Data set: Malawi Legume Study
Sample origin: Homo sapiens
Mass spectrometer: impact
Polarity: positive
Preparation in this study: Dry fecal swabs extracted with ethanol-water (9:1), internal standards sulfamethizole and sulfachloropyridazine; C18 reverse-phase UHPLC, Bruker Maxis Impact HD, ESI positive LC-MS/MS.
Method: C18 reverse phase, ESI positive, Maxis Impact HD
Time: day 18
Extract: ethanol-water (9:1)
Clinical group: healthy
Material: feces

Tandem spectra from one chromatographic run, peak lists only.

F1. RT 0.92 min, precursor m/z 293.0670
mz,intensity
121.065,15
124.047,7
129.018,14
138.024,22
147.043,7
187.124,6
189.055,8
193.018,14
193.039,7
194.020,9
202.039,100
211.027,13
243.039,7
275.041,6

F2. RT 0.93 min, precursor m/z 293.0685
mz,intensity
119.049,7
121.063,19
129.020,8
137.059,6
138.026,29
179.037,5
180.045,15
189.052,9
193.017,9
193.038,12
202.039,100
211.029,18
239.022,5
257.033,8

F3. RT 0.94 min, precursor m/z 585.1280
mz,intensity
193.018,22
211.029,46
216.021,12
230.024,11
239.026,23
257.035,27
275.041,8
321.046,11
322.051,7
385.060,7
403.070,100
404.066,9
405.087,9
421.083,34

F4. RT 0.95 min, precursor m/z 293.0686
mz,intensity
115.020,11
121.065,9
129.020,13
138.025,13
165.055,6
166.050,5
189.054,4
193.019,6
202.040,100
203.040,11
211.032,9
229.037,5
257.032,4
275.050,3

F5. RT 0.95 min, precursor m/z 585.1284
mz,intensity
175.004,22
193.018,33
211.030,72
230.017,14
239.023,36
257.034,22
312.045,21
320.032,16
357.061,13
385.059,26
403.075,100
404.079,48
405.070,18
421.074,28

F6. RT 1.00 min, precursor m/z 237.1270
mz,intensity
88.020,5
119.057,5
119.074,22
120.079,14
121.080,4
144.093,5
166.086,24
167.956,6
177.110,8
190.123,100
191.122,4
211.034,5
231.945,5
237.131,15

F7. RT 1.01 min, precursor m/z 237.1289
mz,intensity
91.049,4
118.065,4
119.075,21
120.081,17
131.049,5
147.993,4
166.086,25
172.110,7
190.123,100
191.124,12
211.028,6
215.037,4
218.116,5
237.127,16

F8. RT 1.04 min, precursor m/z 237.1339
mz,intensity
83.083,9
86.062,12
87.041,9
87.061,10
119.073,30
162.130,10
166.086,24
190.124,100
191.124,23
194.960,12
202.983,9
211.025,10
226.051,9
237.135,42

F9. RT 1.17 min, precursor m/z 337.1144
mz,intensity
100.075,24
130.067,100
167.039,17
177.009,18
193.083,16
197.038,18
235.012,18
239.095,17
263.945,16
265.908,20
274.081,17
293.001,16
294.878,24
299.202,20

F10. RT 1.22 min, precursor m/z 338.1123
mz,intensity
129.110,23
135.090,22
182.083,20
217.008,31
221.015,21
231.960,43
275.005,29
284.884,24
294.181,20
302.865,20
319.185,23
320.189,29
335.212,25
338.109,100

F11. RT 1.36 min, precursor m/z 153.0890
mz,intensity
87.006,8
95.080,5
97.026,10
109.067,6
110.010,10
128.021,10
128.983,8
134.943,25
135.938,6
138.025,9
141.996,8
146.964,6
148.026,8
153.088,100

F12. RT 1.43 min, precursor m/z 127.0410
mz,intensity
84.959,93
85.960,8
86.956,9
102.955,10
102.970,17
103.974,9
109.033,12
120.979,29
121.980,6
127.038,100

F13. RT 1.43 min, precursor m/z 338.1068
mz,intensity
136.060,25
156.923,19
169.049,18
180.116,17
185.887,24
201.007,20
224.971,30
231.089,19
271.079,20
273.012,26
280.833,30
292.970,18
331.214,28
338.106,100

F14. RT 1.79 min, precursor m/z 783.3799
mz,intensity
171.084,8
185.095,10
199.112,20
314.166,7
359.207,10
377.781,9
387.189,13
440.174,10
457.982,7
585.288,11
590.462,8
666.826,8
669.249,11
783.388,100

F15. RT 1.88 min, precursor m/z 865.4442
mz,intensity
187.112,38
284.160,55
343.160,21
396.187,30
414.202,24
511.254,17
554.297,16
564.276,12
582.284,16
583.293,15
697.355,19
714.853,12
721.202,13
865.439,100

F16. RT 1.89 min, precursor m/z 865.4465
mz,intensity
187.109,14
226.117,11
242.119,12
284.164,61
296.120,10
307.144,14
323.158,15
459.790,13
493.111,11
564.270,11
584.295,14
697.343,12
757.833,13
865.437,100

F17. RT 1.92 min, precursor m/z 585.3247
mz,intensity
171.114,7
199.108,13
201.121,5
217.119,27
314.169,100
315.175,18
316.171,6
363.974,6
366.139,6
415.222,12
416.232,8
547.901,5
567.309,12
585.333,63

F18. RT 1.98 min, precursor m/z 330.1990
mz,intensity
86.095,29
110.071,21
116.068,12
120.083,19
156.078,100
167.114,13
173.128,12
183.153,47
195.116,11
202.139,9
211.148,45
274.159,45
312.191,15
330.204,26

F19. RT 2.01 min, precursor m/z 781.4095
mz,intensity
138.053,9
171.115,25
187.106,56
199.103,11
229.119,10
355.202,20
356.200,8
367.200,21
427.232,9
535.287,8
553.307,9
554.303,11
595.305,9
781.409,100

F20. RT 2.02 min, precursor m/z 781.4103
mz,intensity
141.101,12
169.102,27
187.107,93
229.118,14
258.145,15
331.036,10
351.823,11
355.165,13
355.197,45
356.201,14
366.145,11
367.200,30
553.299,30
781.411,100

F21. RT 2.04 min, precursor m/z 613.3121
mz,intensity
138.055,15
157.102,17
168.063,12
186.080,13
204.085,17
213.127,37
258.150,15
359.431,14
398.202,17
436.173,12
453.234,12
571.976,14
604.298,17
613.316,100

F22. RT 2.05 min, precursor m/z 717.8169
mz,intensity
138.054,52
139.058,16
144.065,14
168.068,16
169.079,10
186.078,34
204.086,55
366.140,100
367.147,14
409.185,12
461.238,17
642.036,11
704.362,29
705.368,12

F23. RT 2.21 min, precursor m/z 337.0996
mz,intensity
84.045,66
108.043,45
146.061,100
174.064,49
177.057,42
184.006,43
241.174,47
268.904,43
271.014,45
294.025,49
296.221,81
300.939,53
319.095,45
320.114,47

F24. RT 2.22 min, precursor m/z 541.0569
mz,intensity
108.044,2
116.027,1
156.012,45
157.017,2
158.005,1
271.033,100
272.035,14
273.028,8

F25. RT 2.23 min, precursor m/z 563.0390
mz,intensity
108.046,1
156.011,7
157.018,1
271.032,12
272.002,2
272.028,2
273.032,1
293.015,100
294.016,12
295.012,11
311.023,6
345.002,2
345.991,1
363.012,3

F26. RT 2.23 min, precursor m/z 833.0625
mz,intensity
156.013,1
271.032,3
293.014,100
294.017,11
295.011,8
311.025,6
563.038,12
564.041,3
565.034,3
597.011,1

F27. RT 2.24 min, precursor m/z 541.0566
mz,intensity
108.047,2
116.028,2
156.012,42
157.013,3
158.007,1
177.974,1
271.033,100
272.035,14
273.028,8
274.038,1

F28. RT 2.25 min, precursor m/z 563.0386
mz,intensity
156.010,2
199.956,1
271.033,5
272.000,2
293.015,100
294.018,13
295.011,11
311.023,5
363.016,2

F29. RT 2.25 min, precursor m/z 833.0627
mz,intensity
293.014,100
294.017,12
295.009,7
311.025,7
334.040,1
563.037,15
564.041,3
565.034,2

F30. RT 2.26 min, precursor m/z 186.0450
mz,intensity
99.027,8
105.067,21
107.025,28
112.021,9
118.029,7
118.941,8
121.022,43
125.038,11
130.028,100
139.035,14
144.992,7
159.013,10
164.051,13
172.048,10

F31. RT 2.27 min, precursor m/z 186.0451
mz,intensity
103.052,10
105.069,47
107.026,30
121.024,38
121.063,13
130.030,100
139.034,35
155.045,13
163.945,11
164.050,21
173.057,18
177.019,18
181.953,11
182.063,13

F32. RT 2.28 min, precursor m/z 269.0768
mz,intensity
79.056,2
92.049,13
108.045,10
110.060,2
116.030,4
120.058,2
121.023,5
130.028,8
139.034,2
156.012,100
177.025,2
186.042,9
195.048,10
241.040,2

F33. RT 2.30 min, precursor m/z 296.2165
mz,intensity
104.054,3
114.068,3
116.073,8
135.115,3
158.117,7
159.121,3
167.025,3
172.169,3
187.148,3
209.031,4
212.195,4
250.196,3
271.044,3
296.215,100

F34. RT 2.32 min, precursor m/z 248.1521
mz,intensity
84.081,6
113.970,8
129.140,9
146.034,6
155.120,22
175.043,9
195.040,7
205.007,6
215.028,7
224.027,6
225.090,38
229.203,18
237.047,7
248.151,100

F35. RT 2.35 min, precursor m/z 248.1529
mz,intensity
112.109,12
113.069,16
119.050,9
129.142,11
155.116,12
182.074,10
197.132,11
204.228,10
225.092,100
226.091,11
229.203,36
240.142,12
241.058,10
248.156,36

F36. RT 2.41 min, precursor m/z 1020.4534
mz,intensity
204.082,17
204.098,23
213.122,78
214.127,27
270.147,23
273.138,21
301.136,34
371.190,39
441.190,21
442.180,18
556.250,23
671.323,38
874.403,42
1020.453,100

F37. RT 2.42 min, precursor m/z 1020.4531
mz,intensity
213.125,94
270.143,14
273.135,11
284.097,10
301.132,24
371.195,33
384.163,10
402.177,13
459.200,11
652.006,11
671.305,29
874.399,16
875.390,14
1020.461,100

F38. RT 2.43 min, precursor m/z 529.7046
mz,intensity
186.077,8
228.054,8
234.044,8
297.057,7
350.209,9
396.654,24
397.154,15
408.150,9
435.666,8
452.015,7
456.674,67
457.176,25
500.904,7
529.704,100

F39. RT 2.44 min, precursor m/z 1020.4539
mz,intensity
168.066,8
213.124,60
215.125,10
226.074,8
273.134,25
301.131,26
371.193,9
402.182,10
504.213,10
605.256,14
671.319,24
672.330,7
874.397,40
1020.451,100

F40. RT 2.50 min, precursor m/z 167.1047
mz,intensity
84.959,25
85.962,3
88.954,3
102.971,10
120.081,9
124.089,3
125.987,9
142.971,4
143.997,25
149.012,4
150.984,4
161.010,3
162.009,17
167.106,100

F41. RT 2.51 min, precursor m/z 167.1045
mz,intensity
84.960,62
102.969,13
120.984,8
123.044,7
125.987,17
126.973,4
142.996,5
143.996,27
144.998,4
151.013,4
155.029,4
162.007,23
164.051,5
167.105,100

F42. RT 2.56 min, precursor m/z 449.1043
mz,intensity
115.055,10
198.023,13
199.110,9
202.015,14
216.035,26
234.046,100
236.053,9
252.051,13
262.041,19
280.048,73
281.050,10
299.130,9
347.067,11
449.098,88

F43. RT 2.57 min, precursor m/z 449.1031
mz,intensity
151.043,11
187.133,15
198.022,19
216.032,47
217.043,12
234.045,100
235.046,19
253.057,14
262.039,50
280.046,37
301.039,12
347.068,23
403.104,11
449.101,92

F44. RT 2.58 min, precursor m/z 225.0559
mz,intensity
118.067,22
130.065,26
132.082,50
144.082,27
146.058,34
170.058,24
171.066,21
188.072,100
198.022,25
206.083,74
207.086,49
216.038,57
222.048,34
225.055,44

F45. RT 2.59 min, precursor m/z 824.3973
mz,intensity
126.056,33
138.054,61
168.066,61
186.074,21
199.111,17
204.086,68
205.092,18
217.080,20
366.138,100
367.150,20
512.201,31
545.295,54
751.869,21
771.464,31

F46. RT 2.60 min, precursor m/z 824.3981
mz,intensity
126.051,23
138.055,34
168.065,79
171.113,29
187.149,16
204.089,73
366.139,100
367.141,21
512.194,17
545.305,39
631.835,16
771.457,27
772.461,26
824.404,23

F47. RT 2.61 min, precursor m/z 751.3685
mz,intensity
126.053,15
138.056,61
144.067,10
168.065,38
169.068,11
186.075,15
204.088,86
294.182,14
366.142,100
367.140,17
426.237,10
545.294,41
546.294,12
670.345,15

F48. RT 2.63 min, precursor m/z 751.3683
mz,intensity
126.057,14
138.055,47
168.067,33
181.100,8
186.076,12
199.109,13
204.087,40
366.141,100
367.143,21
545.295,28
546.292,9
589.318,7
670.351,8
670.851,9

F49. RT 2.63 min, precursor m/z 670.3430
mz,intensity
126.056,26
138.055,29
144.066,9
168.070,15
171.114,10
186.077,11
187.144,7
199.110,6
199.180,5
204.087,100
205.091,12
426.239,7
435.220,8
545.292,19

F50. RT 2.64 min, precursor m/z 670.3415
mz,intensity
84.043,5
126.056,10
138.055,33
168.066,11
181.099,7
186.077,20
199.111,8
204.088,100
205.089,12
234.108,5
366.137,4
545.296,10
546.307,4
569.216,4

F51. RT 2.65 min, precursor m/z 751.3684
mz,intensity
126.055,27
138.052,45
139.059,15
144.070,15
168.065,42
186.079,22
187.082,11
199.109,13
204.087,59
312.188,11
366.138,100
426.243,16
545.292,26
546.285,14

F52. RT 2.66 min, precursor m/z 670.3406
mz,intensity
84.038,10
126.057,34
138.055,49
186.077,25
199.109,14
204.089,100
205.083,18
234.110,13
375.681,11
448.261,10
460.474,9
504.326,11
545.290,24
546.913,10

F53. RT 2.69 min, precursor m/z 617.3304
mz,intensity
245.938,37
247.932,30
289.935,23
290.932,23
331.964,29
351.964,36
373.965,24
393.965,84
413.981,31
415.972,25
455.984,46
477.989,49
540.008,100
617.332,58

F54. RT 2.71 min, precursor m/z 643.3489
mz,intensity
145.024,10
185.104,8
203.070,7
397.011,8
435.097,9
486.152,11
488.473,7
499.304,8
513.789,7
569.725,7
577.193,7
579.564,9
613.984,7
643.354,100

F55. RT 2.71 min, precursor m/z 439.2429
mz,intensity
119.052,15
147.017,12
147.045,97
148.049,12
204.103,86
206.116,13
221.130,10
274.199,17
275.178,25
292.205,100
293.207,25
323.090,9
372.013,9
439.242,39

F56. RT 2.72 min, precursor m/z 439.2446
mz,intensity
119.051,9
147.043,100
148.049,24
203.119,11
204.103,77
205.107,13
221.129,9
274.194,14
275.176,14
276.178,9
292.201,71
293.205,16
294.221,20
439.243,47

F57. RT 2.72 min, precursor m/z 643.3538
mz,intensity
140.071,7
264.126,7
320.353,6
351.128,7
371.162,6
481.772,7
483.127,6
510.195,7
511.702,6
514.051,6
543.619,8
569.753,7
600.493,6
643.348,100

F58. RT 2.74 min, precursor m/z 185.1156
mz,intensity
84.958,10
117.975,5
122.074,4
130.017,7
142.046,5
142.987,5
146.959,4
152.036,5
163.941,8
173.062,5
175.066,5
178.991,7
182.112,7
185.116,100

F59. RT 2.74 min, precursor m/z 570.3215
mz,intensity
127.090,7
219.025,7
224.111,7
292.198,8
371.181,9
385.024,7
396.304,7
402.222,7
436.267,10
494.388,7
494.894,7
565.654,9
567.286,7
570.320,100

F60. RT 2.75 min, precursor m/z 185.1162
mz,intensity
79.024,6
84.960,9
93.034,6
116.992,9
125.970,7
160.074,6
161.040,8
163.005,9
163.103,7
163.124,7
170.046,9
181.012,6
181.949,11
185.116,100

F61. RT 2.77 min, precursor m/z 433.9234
mz,intensity
110.070,12
147.046,100
201.094,8
204.104,54
261.174,8
263.942,8
264.124,8
275.175,23
292.202,28
338.072,8
364.428,9
396.231,11
398.694,9
401.164,8

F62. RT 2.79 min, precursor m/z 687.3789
mz,intensity
257.140,6
271.116,5
436.412,6
515.865,6
516.399,5
545.647,6
550.428,5
557.114,5
565.236,5
592.132,6
612.635,5
621.096,6
649.326,5
687.375,100

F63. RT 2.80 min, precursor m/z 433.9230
mz,intensity
119.050,14
147.044,100
156.076,6
203.120,9
204.075,5
204.104,53
221.142,5
274.193,14
275.175,15
292.203,33
367.168,8
400.069,5
415.964,5
419.188,6

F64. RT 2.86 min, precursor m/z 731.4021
mz,intensity
277.081,7
286.071,7
347.908,7
365.049,7
424.511,7
429.032,6
438.095,6
448.079,6
485.171,8
517.874,9
547.203,6
571.644,6
648.334,5
731.400,100

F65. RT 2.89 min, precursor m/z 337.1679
mz,intensity
120.079,74
124.005,71
132.083,71
158.995,66
176.104,79
199.106,89
210.046,97
247.929,89
298.154,84
312.816,100
315.040,79
321.182,82
325.948,68
329.136,84

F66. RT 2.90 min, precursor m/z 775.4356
mz,intensity
145.069,10
173.135,11
271.051,10
287.138,10
368.194,11
389.081,10
453.546,15
522.786,10
558.983,13
611.067,12
680.171,10
692.496,12
728.526,12
775.432,100

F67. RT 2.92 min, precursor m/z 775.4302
mz,intensity
111.119,8
126.044,9
213.125,15
301.102,8
397.316,11
421.721,8
481.193,10
594.499,9
610.563,11
634.301,11
636.145,8
654.929,10
696.972,9
775.432,100

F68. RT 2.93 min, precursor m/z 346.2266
mz,intensity
85.028,15
139.114,6
141.121,3
197.124,3
201.051,4
203.126,10
210.048,3
252.072,4
268.893,3
299.005,3
301.098,3
314.121,3
322.247,3
346.221,100

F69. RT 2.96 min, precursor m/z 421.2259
mz,intensity
193.102,9
207.114,9
212.078,9
212.934,8
242.940,9
272.893,9
331.219,10
348.834,12
374.212,12
374.978,11
385.109,8
418.221,9
418.708,13
421.224,100

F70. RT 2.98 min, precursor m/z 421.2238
mz,intensity
83.021,5
83.048,8
145.104,5
161.097,7
209.083,6
238.043,7
301.127,5
306.950,5
318.853,6
361.984,6
404.861,7
410.237,5
419.214,7
421.225,100

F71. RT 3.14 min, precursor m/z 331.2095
mz,intensity
85.026,8
149.064,10
198.001,9
216.093,10
249.058,8
253.151,13
263.063,11
284.002,8
289.124,9
297.074,8
301.119,13
305.004,9
329.191,22
331.209,100

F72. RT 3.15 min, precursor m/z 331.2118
mz,intensity
97.065,7
120.010,9
129.991,6
132.091,6
140.997,6
156.082,12
219.099,11
236.103,7
248.039,8
272.139,7
281.089,11
287.213,6
304.998,6
331.212,100

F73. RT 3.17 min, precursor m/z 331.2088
mz,intensity
86.097,8
136.062,7
149.065,12
210.039,7
261.025,10
289.007,7
300.084,8
301.104,8
303.126,9
306.907,9
315.039,10
322.093,8
329.194,13
331.207,100

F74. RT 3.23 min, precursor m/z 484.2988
mz,intensity
110.070,15
116.073,21
118.086,10
155.012,10
167.077,10
173.085,10
211.144,15
313.064,12
320.802,10
329.005,10
345.064,10
372.082,11
468.282,10
484.304,100

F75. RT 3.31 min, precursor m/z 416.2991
mz,intensity
86.095,11
93.072,10
135.030,12
140.074,14
143.105,16
232.922,10
240.062,13
264.003,10
309.198,10
335.066,11
346.987,12
356.916,10
373.001,13
416.300,100

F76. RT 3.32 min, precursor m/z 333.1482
mz,intensity
149.064,9
184.104,9
189.102,9
241.099,41
255.088,10
255.115,54
256.117,18
283.109,67
284.115,8
301.071,11
301.120,100
302.125,22
303.127,8
315.147,8

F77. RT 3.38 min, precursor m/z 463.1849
mz,intensity
136.007,13
177.007,11
199.031,12
279.118,11
295.237,11
310.360,19
327.101,14
334.124,11
370.760,12
388.077,16
410.091,11
422.439,10
431.717,14
463.190,100

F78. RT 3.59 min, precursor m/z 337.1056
mz,intensity
165.055,6
167.035,4
214.869,4
220.024,5
226.953,4
262.996,6
273.078,4
277.145,10
285.044,5
302.950,5
307.066,5
317.117,5
335.074,4
337.106,100

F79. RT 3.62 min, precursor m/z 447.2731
mz,intensity
124.080,10
157.099,13
199.157,8
267.114,11
338.895,9
364.915,9
367.110,8
402.985,9
405.012,10
407.054,15
410.342,9
437.010,10
445.243,14
447.270,100

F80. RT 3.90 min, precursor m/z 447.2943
mz,intensity
152.876,9
186.891,9
266.070,10
291.195,17
303.026,10
303.211,9
304.964,12
319.004,11
338.314,9
386.285,10
409.059,9
431.019,10
445.265,12
447.298,100

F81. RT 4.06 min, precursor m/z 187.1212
mz,intensity
119.954,6
122.977,5
133.051,6
134.008,5
144.970,7
144.989,6
145.102,5
159.968,6
172.102,6
177.016,5
181.019,10
181.917,5
181.955,11
187.124,100

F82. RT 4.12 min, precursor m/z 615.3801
mz,intensity
252.075,12
367.296,22
385.312,100
386.318,17
397.660,10
403.323,72
404.333,11
502.995,10
561.335,10
571.263,29
572.260,12
579.357,43
580.385,12
589.261,20

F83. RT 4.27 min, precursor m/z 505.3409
mz,intensity
154.014,6
166.103,7
215.111,6
275.054,6
296.916,6
353.240,7
417.003,6
436.049,8
445.223,9
451.449,7
481.253,13
495.205,6
503.344,6
505.334,100

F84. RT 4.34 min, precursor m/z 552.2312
mz,intensity
349.061,12
395.223,14
413.236,43
414.243,16
431.255,27
432.251,19
493.198,19
494.196,15
511.205,37
512.214,9
513.219,10
529.216,100
530.215,26
531.214,12

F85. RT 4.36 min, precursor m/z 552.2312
mz,intensity
272.998,5
395.230,14
396.234,9
413.243,33
414.241,10
431.251,25
449.252,6
493.197,27
494.200,7
511.203,36
512.212,10
529.215,100
530.217,25
531.220,10

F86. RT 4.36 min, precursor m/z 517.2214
mz,intensity
142.939,100
160.950,14
163.140,6
209.034,7
288.038,7
317.091,8
357.283,8
396.129,6
453.109,6
470.942,6
480.300,6
483.545,9
489.964,7
517.221,57

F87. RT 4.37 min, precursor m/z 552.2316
mz,intensity
154.935,6
395.230,17
413.238,52
414.241,14
431.247,21
449.257,5
493.190,22
494.202,9
511.206,29
512.208,8
529.217,100
530.222,34
531.214,8
552.237,7

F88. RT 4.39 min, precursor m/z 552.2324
mz,intensity
269.104,9
395.228,33
396.227,12
413.237,61
414.240,10
431.248,38
432.250,10
449.260,7
493.195,27
494.198,12
511.208,54
529.216,100
530.217,25
531.214,9

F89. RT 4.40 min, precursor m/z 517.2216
mz,intensity
142.939,100
144.932,8
161.128,6
162.112,10
280.001,6
341.174,6
357.280,13
383.330,7
399.230,6
447.315,7
479.311,6
500.323,6
514.894,6
517.221,43

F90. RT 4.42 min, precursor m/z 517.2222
mz,intensity
135.112,6
142.938,100
149.134,6
163.117,5
238.272,7
242.085,5
251.152,5
323.201,5
357.276,5
435.265,4
485.027,5
488.236,5
515.205,4
517.221,33

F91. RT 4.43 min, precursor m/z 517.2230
mz,intensity
83.082,5
119.083,6
130.087,5
142.940,100
149.131,7
160.950,12
201.153,5
285.144,5
308.181,6
357.274,6
381.317,10
419.260,5
435.143,6
517.225,71
